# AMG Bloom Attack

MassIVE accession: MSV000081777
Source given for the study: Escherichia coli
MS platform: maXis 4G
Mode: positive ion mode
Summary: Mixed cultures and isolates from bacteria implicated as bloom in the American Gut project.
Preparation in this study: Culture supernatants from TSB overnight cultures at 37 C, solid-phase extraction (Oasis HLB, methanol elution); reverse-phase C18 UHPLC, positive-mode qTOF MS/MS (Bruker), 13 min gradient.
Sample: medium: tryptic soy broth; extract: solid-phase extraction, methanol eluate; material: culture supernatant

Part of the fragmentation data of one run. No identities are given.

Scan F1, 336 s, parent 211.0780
(211.077,999)
(86.068,143)
(98.026,85)
(138.084,73)
(154.027,66)
(183.094,49)
(114.053,38)
(155.111,30)
(182.947,23)
(99.040,23)
(125.960,21)
(168.095,20)
(194.074,19)
(94.046,19)
(192.059,19)
(205.893,18)
(169.047,18)
(183.067,16)
(153.013,15)
(157.050,15)
(155.029,14)
(200.949,14)

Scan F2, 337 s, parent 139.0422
(139.042,999)
(116.936,91)
(80.020,84)
(111.057,84)
(120.027,84)
(135.906,80)
(109.044,70)
(121.031,66)
(92.022,51)

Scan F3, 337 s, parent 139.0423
(139.044,999)
(121.038,285)
(94.034,92)
(111.018,73)
(120.009,73)
(112.073,62)
(120.989,60)
(115.925,46)
(121.105,41)

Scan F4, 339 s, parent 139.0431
(139.043,999)
(121.038,257)
(109.041,79)
(123.048,76)
(108.036,57)

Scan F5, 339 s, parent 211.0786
(211.078,999)
(86.068,227)
(183.092,109)
(154.026,76)
(98.031,53)
(184.090,34)
(153.018,22)
(194.057,22)
(138.085,21)
(175.044,16)
(155.016,15)
(193.013,14)
(166.033,13)
(127.984,12)
(111.050,11)
(115.056,11)
(209.060,11)
(147.049,10)
(165.086,8)
(139.085,8)

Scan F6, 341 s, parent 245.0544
(245.054,999)
(120.041,529)
(154.027,516)
(221.086,197)
(217.062,193)
(220.839,155)
(236.035,143)
(169.082,130)
(184.002,126)
(200.044,126)
(136.864,113)
(234.039,105)
(192.849,97)
(121.047,92)
(125.091,84)
(194.933,84)
(181.039,80)
(223.077,80)
(228.006,76)

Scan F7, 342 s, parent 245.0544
(245.055,999)
(120.044,222)
(181.041,193)
(140.098,170)
(98.030,121)
(172.059,121)
(189.058,98)
(194.011,92)
(133.991,86)
(165.067,81)
(130.025,78)
(221.074,75)
(182.938,69)
(103.021,66)
(217.054,63)
(201.079,60)
(124.050,58)
(222.957,58)
(181.921,55)
(154.028,52)
(181.093,52)
(211.077,46)

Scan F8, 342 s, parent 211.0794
(211.079,999)
(86.068,130)
(98.029,108)
(154.022,56)
(183.090,51)
(114.054,43)
(155.102,30)
(138.084,27)
(193.983,17)
(187.007,17)
(109.923,15)
(122.047,15)
(110.050,14)
(155.031,14)
(84.928,12)
(171.057,12)
(86.123,12)
(138.015,12)
(161.919,12)
(124.953,11)
(125.028,10)
(165.087,10)

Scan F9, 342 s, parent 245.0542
(245.053,999)
(120.043,350)
(124.048,155)
(238.834,144)
(138.055,120)
(202.009,117)
(131.008,110)
(221.079,110)
(181.042,103)
(211.066,100)
(243.049,100)
(202.831,93)
(227.083,86)
(220.845,79)
(98.029,76)
(217.068,72)
(116.955,65)
(228.032,65)
(197.923,58)
(226.100,41)
(191.082,38)

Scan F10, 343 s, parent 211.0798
(211.080,999)
(86.070,183)
(114.055,64)
(98.031,63)
(138.087,38)
(154.031,34)
(189.021,26)
(183.092,25)
(148.026,25)
(102.948,20)
(185.113,18)
(140.104,17)
(155.106,17)
(87.073,15)
(84.052,15)
(84.933,14)
(122.045,14)
(208.988,14)
(125.070,13)
(168.086,13)
(176.050,13)
(188.950,13)

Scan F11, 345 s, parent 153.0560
(153.056,999)
(135.052,273)
(123.054,181)
(111.019,99)
(107.030,95)
(138.035,85)
(92.022,72)
(109.029,62)

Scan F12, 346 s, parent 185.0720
(185.072,999)
(114.921,263)
(116.934,215)
(161.025,215)
(156.072,191)
(178.950,177)
(182.020,177)
(86.062,172)
(114.054,172)
(179.924,163)
(153.095,153)
(180.949,143)
(138.015,134)
(84.934,129)
(163.914,124)
(133.925,120)
(140.061,120)
(148.915,120)
(166.038,120)
(94.000,115)
(157.012,110)
(113.000,105)

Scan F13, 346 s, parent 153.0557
(153.054,999)
(110.030,198)
(111.015,170)
(135.052,166)
(123.056,124)
(134.017,101)
(94.032,97)
(124.044,92)
(128.067,83)
(122.035,51)

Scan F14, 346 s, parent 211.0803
(211.080,999)
(86.069,139)
(154.026,56)
(183.096,51)
(114.057,41)
(86.056,26)
(98.027,26)
(87.074,19)
(166.066,19)
(130.005,16)
(138.086,12)
(155.111,12)
(168.081,12)
(183.049,12)
(109.035,12)
(184.100,12)
(82.040,10)
(153.011,10)
(121.064,10)
(201.037,10)
(168.110,9)
(155.041,9)

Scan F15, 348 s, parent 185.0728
(185.073,999)
(86.071,369)
(179.929,218)
(101.039,199)
(114.924,194)
(140.065,189)
(105.992,185)
(156.005,161)
(171.001,151)
(96.060,147)
(161.026,147)
(143.953,142)
(117.943,137)
(143.020,133)
(176.028,128)
(141.990,118)
(143.911,118)
(146.980,118)
(155.932,118)
(125.022,114)
(140.941,114)
(123.055,104)

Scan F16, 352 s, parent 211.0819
(211.082,999)
(86.070,144)
(154.029,85)
(114.057,55)
(183.097,47)
(139.092,41)
(98.026,34)
(138.091,28)
(127.051,22)
(184.101,19)
(166.075,17)
(155.117,16)
(155.099,14)
(126.002,13)
(209.068,13)
(187.961,12)
(84.059,11)
(150.999,11)
(156.933,11)
(165.089,11)
(155.010,9)

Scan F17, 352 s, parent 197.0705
(197.071,999)
(98.033,118)
(154.028,102)
(169.083,77)
(124.074,28)
(141.098,23)
(84.058,21)
(153.021,19)
(170.087,16)
(122.001,15)
(83.060,14)
(179.067,14)
(173.182,12)
(126.105,11)
(126.086,11)
(132.921,10)
(152.071,10)
(155.027,9)
(137.017,8)
(180.047,6)

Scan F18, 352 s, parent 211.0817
(211.083,999)
(86.071,190)
(183.094,90)
(98.031,75)
(138.087,44)
(114.057,26)
(127.046,21)
(154.025,19)
(155.042,18)
(107.028,14)
(98.013,14)
(126.036,12)
(151.037,11)
(155.108,11)
(166.073,10)
(185.109,10)
(156.109,9)
(115.053,9)
(193.076,8)
(170.905,6)

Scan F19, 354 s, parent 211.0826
(211.083,999)
(86.070,184)
(98.030,118)
(114.057,95)
(183.094,89)
(138.087,66)
(185.109,26)
(126.054,19)
(139.086,18)
(171.075,17)
(195.034,17)
(100.046,15)
(84.054,15)
(98.120,15)
(113.037,14)
(154.008,14)
(168.110,12)
(138.069,12)
(154.023,12)
(97.958,7)

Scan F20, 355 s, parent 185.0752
(185.075,999)
(173.028,388)
(114.058,256)
(148.917,256)
(140.069,227)
(144.925,223)
(179.928,186)
(157.083,173)
(161.025,165)
(178.937,157)
(143.912,153)
(86.069,136)
(81.030,124)
(123.995,124)
(132.919,111)
(139.946,107)
(85.061,103)
(87.027,95)
(169.070,91)
(83.038,87)
(116.035,87)
(118.965,87)

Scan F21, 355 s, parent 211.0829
(211.082,999)
(86.069,110)
(98.030,92)
(154.027,90)
(183.096,65)
(138.088,60)
(127.048,39)
(158.000,20)
(125.047,16)
(185.017,16)
(140.096,13)
(168.092,13)
(112.999,13)
(114.059,13)
(154.078,12)
(152.945,11)
(153.025,11)
(182.963,11)
(99.035,10)
(139.080,10)
(155.021,9)
(194.052,8)

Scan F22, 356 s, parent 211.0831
(211.083,999)
(154.030,157)
(86.071,153)
(98.030,115)
(183.094,65)
(138.088,51)
(155.110,40)
(128.028,28)
(113.036,25)
(196.071,23)
(120.948,20)
(127.093,19)
(193.075,19)
(209.090,19)
(110.029,18)
(146.981,17)
(84.060,16)
(150.995,16)
(165.083,13)
(184.095,13)
(194.054,12)
(127.051,12)

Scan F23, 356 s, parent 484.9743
(484.975,999)
(225.011,46)
(288.830,40)
(357.968,29)
(233.044,27)
(260.891,26)
(371.129,25)
(230.099,25)
(215.083,23)
(173.084,22)
(197.907,22)
(482.979,22)
(152.096,21)
(190.947,21)
(282.944,21)
(299.001,21)
(420.055,21)
(437.076,21)
(470.335,21)
(199.069,20)
(283.114,20)
(336.977,20)

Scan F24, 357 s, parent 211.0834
(211.083,999)
(183.096,105)
(86.070,99)
(154.027,69)
(114.060,44)
(139.091,35)
(138.086,22)
(185.107,19)
(156.029,18)
(84.934,15)
(155.036,15)
(87.072,14)
(97.070,14)
(95.059,13)
(193.079,13)
(140.097,13)
(126.093,12)
(125.031,12)
(100.040,11)
(155.096,11)
(166.078,10)
(98.035,9)

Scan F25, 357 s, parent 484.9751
(484.977,999)
(224.000,199)
(300.743,102)
(421.351,83)
(226.911,80)
(173.032,78)
(441.763,78)
(290.968,76)
(239.066,73)
(218.853,71)
(278.813,69)
(318.988,69)
(291.005,66)
(276.976,62)
(289.009,62)
(197.071,59)
(80.917,57)
(280.888,57)
(93.027,54)
(482.078,54)
(110.943,52)
(383.946,52)

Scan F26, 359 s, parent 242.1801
(242.177,999)
(225.092,120)
(148.026,97)
(180.089,81)
(113.074,72)
(86.070,64)
(95.022,64)
(112.040,61)
(218.988,61)
(181.041,58)
(98.031,56)
(197.109,56)
(227.786,56)
(216.106,53)
(151.943,50)
(207.094,50)
(141.064,36)
(120.041,33)
(197.071,33)
(226.060,33)

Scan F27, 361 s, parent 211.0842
(211.084,999)
(86.070,183)
(98.032,113)
(138.090,95)
(183.099,68)
(114.057,63)
(115.066,34)
(155.109,28)
(154.032,27)
(185.116,27)
(194.064,25)
(155.039,21)
(82.003,20)
(182.045,19)
(127.056,19)
(167.102,18)
(168.029,17)
(96.053,17)
(168.091,17)
(181.866,17)
(98.127,16)
(199.977,15)

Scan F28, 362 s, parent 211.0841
(211.084,999)
(86.071,159)
(98.030,103)
(183.094,71)
(154.031,67)
(86.018,26)
(83.050,25)
(99.036,23)
(114.059,22)
(155.011,22)
(137.034,21)
(139.045,19)
(139.092,17)
(128.033,16)
(189.025,16)
(194.067,15)
(175.072,14)
(196.041,13)
(165.045,12)
(131.007,11)
(196.017,11)
(127.046,10)

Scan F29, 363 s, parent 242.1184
(242.119,999)
(225.095,433)
(120.047,134)
(197.115,122)
(84.055,107)
(141.064,107)
(85.014,102)
(84.020,69)
(180.086,67)
(225.058,67)
(85.077,65)
(86.072,65)
(202.085,50)
(110.039,42)
(190.943,42)
(154.028,40)
(197.090,38)
(85.061,35)
(174.849,35)
(191.015,35)
(153.021,33)
(169.044,31)

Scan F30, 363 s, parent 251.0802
(251.080,999)
(166.014,132)
(178.086,91)
(195.060,86)
(110.040,77)
(82.028,72)
(223.098,60)
(197.933,51)
(83.039,48)
(232.041,46)
(248.101,46)
(131.012,45)
(91.028,43)
(140.048,41)
(156.039,41)
(167.080,41)
(81.019,39)
(176.982,39)
(206.074,39)
(111.035,38)
(167.974,38)
(147.031,34)

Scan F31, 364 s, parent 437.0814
(203.045,999)
(207.058,134)
(136.036,112)
(137.043,74)
(235.040,55)
(204.050,49)
(190.965,42)
(200.094,42)
(298.829,42)
(434.184,38)
(192.857,36)
(396.075,36)
(412.920,36)
(416.855,36)
(272.972,34)
(274.032,34)
(158.959,33)
(211.087,33)
(411.815,33)
(102.025,32)
(205.035,32)
(303.865,32)

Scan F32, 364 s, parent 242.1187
(242.119,999)
(225.097,718)
(141.060,142)
(197.110,129)
(226.096,85)
(85.015,76)
(86.071,76)
(112.043,70)
(113.074,65)
(152.101,63)
(84.052,54)
(181.038,53)
(129.065,43)
(169.052,40)
(98.064,29)
(170.053,29)
(229.040,29)
(113.007,25)
(124.065,25)
(113.038,24)
(173.013,24)
(154.114,23)

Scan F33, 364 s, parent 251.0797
(251.081,999)
(110.039,266)
(82.032,121)
(211.080,75)
(86.073,73)
(235.062,70)
(83.033,67)
(130.036,67)
(81.021,61)
(138.053,53)
(187.017,51)
(123.060,45)
(178.097,44)
(204.089,44)
(111.043,42)
(93.019,33)
(234.055,31)
(123.009,30)
(213.990,30)
(206.040,28)
(226.833,28)
(129.998,22)

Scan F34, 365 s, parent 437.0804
(203.044,999)
(204.053,197)
(136.042,160)
(207.055,112)
(119.015,102)
(99.955,75)
(284.924,75)
(166.961,73)
(392.862,73)
(416.091,73)
(208.062,70)
(303.000,66)
(388.963,66)
(414.914,66)
(91.024,63)
(110.035,63)
(412.079,63)
(172.957,61)
(244.033,58)
(137.036,56)
(326.093,53)
(434.216,53)

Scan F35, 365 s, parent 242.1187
(242.120,999)
(225.098,524)
(112.045,97)
(85.010,92)
(225.057,88)
(84.054,85)
(226.094,83)
(181.049,71)
(152.102,63)
(102.028,61)
(136.071,61)
(154.028,61)
(136.039,51)
(167.024,51)
(98.035,47)
(113.076,47)
(225.039,47)
(179.103,44)
(85.052,41)
(153.023,41)
(214.957,41)
(96.053,39)

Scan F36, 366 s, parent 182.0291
(182.029,999)
(140.033,165)
(153.098,124)
(151.001,121)
(160.016,118)
(167.033,111)
(169.005,111)
(98.953,105)
(128.087,95)
(113.041,83)
(139.040,83)
(147.052,83)
(166.066,83)
(137.072,80)
(165.052,76)
(166.035,76)
(163.014,73)
(97.017,70)
(161.033,64)
(95.033,57)
(158.927,57)
(151.979,45)

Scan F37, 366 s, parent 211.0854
(211.085,999)
(86.070,133)
(183.097,108)
(154.030,105)
(98.034,65)
(114.058,46)
(153.025,29)
(155.032,25)
(155.114,24)
(138.084,22)
(109.045,17)
(83.017,16)
(165.090,12)
(204.991,12)
(126.099,11)
(140.098,10)
(169.052,10)
(168.092,9)
(174.844,9)
(188.909,9)
(137.064,6)

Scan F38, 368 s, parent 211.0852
(211.084,999)
(86.071,121)
(183.100,66)
(138.091,49)
(98.032,33)
(154.030,31)
(114.059,29)
(194.063,18)
(155.044,15)
(153.024,13)
(193.024,13)
(148.968,11)
(155.111,10)
(131.915,9)
(141.063,9)
(160.010,8)
(170.909,7)
(209.068,7)

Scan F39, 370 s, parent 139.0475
(139.047,999)
(96.041,112)
(122.002,96)
(121.036,91)
(95.022,69)
(122.025,69)
(121.052,55)

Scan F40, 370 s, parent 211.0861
(211.086,999)
(86.072,110)
(98.031,90)
(183.099,48)
(138.863,28)
(114.057,27)
(155.035,26)
(154.025,24)
(154.041,18)
(166.115,18)
(152.020,15)
(138.090,14)
(87.072,12)
(134.927,12)
(135.058,12)
(137.036,12)
(183.072,10)
(184.924,10)
(143.954,8)
(194.051,8)
(153.026,7)

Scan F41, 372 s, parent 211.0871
(211.087,999)
(86.074,137)
(98.032,125)
(154.031,101)
(114.058,68)
(183.101,65)
(194.070,38)
(153.026,28)
(166.080,26)
(139.094,26)
(110.032,24)
(115.065,21)
(167.116,20)
(152.028,18)
(87.075,18)
(138.093,18)
(140.102,17)
(161.966,15)
(184.103,14)
(185.115,11)

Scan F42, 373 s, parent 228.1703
(228.171,999)
(181.051,202)
(125.039,48)
(83.061,33)
(90.959,31)
(212.044,29)
(95.054,28)
(186.928,28)
(222.087,26)
(211.991,25)
(154.114,24)
(87.082,22)
(113.001,22)
(152.107,22)
(210.068,22)
(182.053,21)
(86.076,20)
(182.097,20)
(119.940,19)
(144.913,18)
(199.125,18)
(207.930,13)

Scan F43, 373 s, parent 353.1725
(353.173,999)
(307.105,135)
(313.178,135)
(306.058,127)
(331.796,127)
(326.322,119)
(331.936,114)
(348.077,114)
(324.997,110)
(130.936,106)
(287.023,106)
(330.004,106)
(226.087,102)
(146.023,97)
(75.006,93)
(132.059,93)
(170.953,89)
(351.163,89)
(129.032,80)
(282.942,80)
(148.974,76)
(206.914,76)

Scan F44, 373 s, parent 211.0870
(211.088,999)
(86.071,155)
(183.099,65)
(114.059,52)
(98.033,47)
(138.090,45)
(154.029,22)
(99.071,16)
(110.031,14)
(84.008,13)
(151.993,13)
(183.063,13)
(87.068,12)
(111.059,12)
(167.076,12)
(145.989,12)
(140.098,11)
(167.043,11)
(194.083,10)
(168.092,10)
(125.951,9)
(157.988,9)

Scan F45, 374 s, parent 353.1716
(353.173,999)
(331.217,266)
(313.205,151)
(94.989,119)
(254.220,119)
(99.035,108)
(260.942,108)
(84.937,90)
(243.030,86)
(340.983,86)
(277.039,83)
(110.043,79)
(161.061,79)
(151.039,75)
(206.106,75)
(300.811,75)
(325.027,75)
(333.196,72)
(211.025,68)
(290.996,68)
(319.010,68)
(347.998,68)

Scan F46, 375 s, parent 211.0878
(211.088,999)
(86.073,106)
(154.031,48)
(138.091,47)
(114.060,41)
(98.028,35)
(183.107,27)
(183.083,24)
(110.064,20)
(88.931,18)
(167.107,14)
(137.974,12)
(170.140,10)

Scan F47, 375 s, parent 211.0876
(211.087,999)
(86.072,149)
(183.097,77)
(98.031,59)
(138.088,43)
(114.060,38)
(154.029,37)
(139.091,30)
(184.108,20)
(185.021,18)
(122.053,17)
(113.039,17)
(115.052,14)
(193.019,14)
(150.085,13)
(155.036,13)
(97.038,13)
(127.052,13)
(150.041,13)
(140.116,12)
(168.094,12)
(84.058,10)

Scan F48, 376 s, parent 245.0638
(245.064,999)
(120.049,230)
(202.841,128)
(181.047,123)
(212.084,114)
(125.039,97)
(124.055,85)
(201.104,80)
(206.084,73)
(156.019,65)
(203.080,60)
(222.091,58)
(181.077,56)
(200.056,56)
(131.020,53)
(152.950,48)
(188.952,44)
(233.840,44)
(238.846,44)
(243.058,44)
(180.905,39)
(136.025,34)

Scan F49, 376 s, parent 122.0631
(105.040,999)
(122.063,198)
(103.026,87)
(97.982,68)
(106.046,62)
(104.956,52)

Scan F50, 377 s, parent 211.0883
(211.085,999)
(183.102,172)
(86.073,102)
(138.090,68)
(98.033,66)
(154.030,50)
(114.053,41)
(150.068,33)
(185.117,32)
(113.043,27)
(110.068,25)
(166.985,25)
(98.073,22)
(136.078,21)
(88.079,20)
(127.052,19)
(193.033,19)
(130.966,16)
(166.076,16)
(167.115,16)
(87.072,15)
(139.093,13)

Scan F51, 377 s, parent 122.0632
(105.041,999)
(122.062,491)
(106.056,149)
(103.026,45)

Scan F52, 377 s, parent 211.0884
(211.088,999)
(86.073,188)
(98.033,130)
(183.099,83)
(114.060,51)
(138.093,50)
(155.119,29)
(99.035,23)
(168.096,22)
(126.058,20)
(153.022,20)
(137.036,19)
(185.113,19)
(174.046,18)
(177.992,18)
(177.964,16)
(139.092,15)
(184.106,15)
(127.046,14)
(153.124,14)
(113.075,14)
(168.058,14)

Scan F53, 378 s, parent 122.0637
(105.041,999)
(122.060,338)
(79.033,163)
(103.025,113)
(106.982,101)
(113.986,101)
(114.943,70)

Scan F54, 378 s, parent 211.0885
(211.089,999)
(86.072,152)
(183.101,91)
(154.034,54)
(98.035,51)
(87.076,24)
(138.091,24)
(125.037,23)
(153.030,18)
(114.057,17)
(80.027,15)
(128.057,15)
(172.038,14)
(165.100,13)
(135.053,12)
(184.104,12)
(121.070,11)
(155.116,11)
(168.088,11)
(168.036,10)
(127.054,9)
(185.116,8)

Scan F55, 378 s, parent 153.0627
(153.061,999)
(123.057,399)
(135.062,157)
(138.979,139)
(122.930,91)
(125.030,84)
(107.032,73)
(112.935,55)

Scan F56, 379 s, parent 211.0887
(211.089,999)
(86.073,132)
(183.098,122)
(155.111,36)
(98.033,32)
(154.034,28)
(138.090,25)
(168.092,25)
(116.062,18)
(193.037,17)
(130.969,16)
(139.096,15)
(156.120,15)
(124.078,14)
(97.036,10)
(116.939,10)

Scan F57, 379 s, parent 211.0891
(211.089,999)
(86.072,143)
(98.033,57)
(154.031,53)
(183.101,37)
(184.106,31)
(87.072,27)
(127.052,23)
(114.061,22)
(138.096,22)
(152.053,20)
(189.034,17)
(81.030,15)
(139.085,15)
(155.115,15)
(84.937,13)
(156.097,13)
(167.039,13)
(124.037,11)
(166.048,11)
(167.115,10)

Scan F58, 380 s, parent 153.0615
(153.062,999)
(122.054,147)
(125.040,88)
(80.025,75)
(109.988,65)
(109.863,59)

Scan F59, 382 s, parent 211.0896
(211.091,999)
(86.074,177)
(98.035,77)
(183.104,71)
(154.032,58)
(138.091,57)
(166.079,30)
(114.052,28)
(155.041,21)
(142.083,19)
(194.066,19)
(195.041,19)
(155.097,18)
(83.064,17)
(150.959,15)
(96.058,14)
(136.089,14)
(156.118,14)
(108.057,12)
(173.858,12)
(105.007,10)

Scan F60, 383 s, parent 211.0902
(211.090,999)
(183.100,103)
(86.073,94)
(98.036,82)
(154.034,72)
(114.062,47)
(138.087,32)
(161.031,20)
(184.106,19)
(153.027,19)
(155.046,17)
(167.112,16)
(155.121,16)
(166.080,16)
(99.052,15)
(203.978,14)
(110.066,13)
(156.030,13)
(87.077,11)
(85.948,11)
(199.013,11)
(194.027,10)

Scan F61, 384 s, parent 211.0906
(211.090,999)
(183.102,136)
(98.034,116)
(138.093,115)
(154.036,85)
(86.076,83)
(127.053,43)
(114.063,28)
(155.115,25)
(153.025,21)
(111.062,17)
(137.035,17)
(189.034,17)
(194.070,16)
(139.082,12)
(169.032,11)
(167.110,11)
(128.034,10)
(153.868,10)
(171.915,10)
(127.031,9)
(168.096,9)

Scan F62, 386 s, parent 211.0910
(211.091,999)
(86.073,105)
(183.104,80)
(98.034,47)
(154.035,41)
(114.060,41)
(87.070,29)
(84.061,24)
(155.043,18)
(189.032,18)
(157.969,16)
(209.072,15)
(165.043,14)
(126.048,14)
(160.928,14)
(166.076,14)
(165.099,13)
(167.085,13)
(141.067,13)
(177.036,13)
(200.031,12)
(153.025,10)

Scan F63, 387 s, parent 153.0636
(153.064,999)
(123.074,265)
(135.062,148)
(124.010,135)
(110.033,122)
(124.053,100)
(133.894,96)
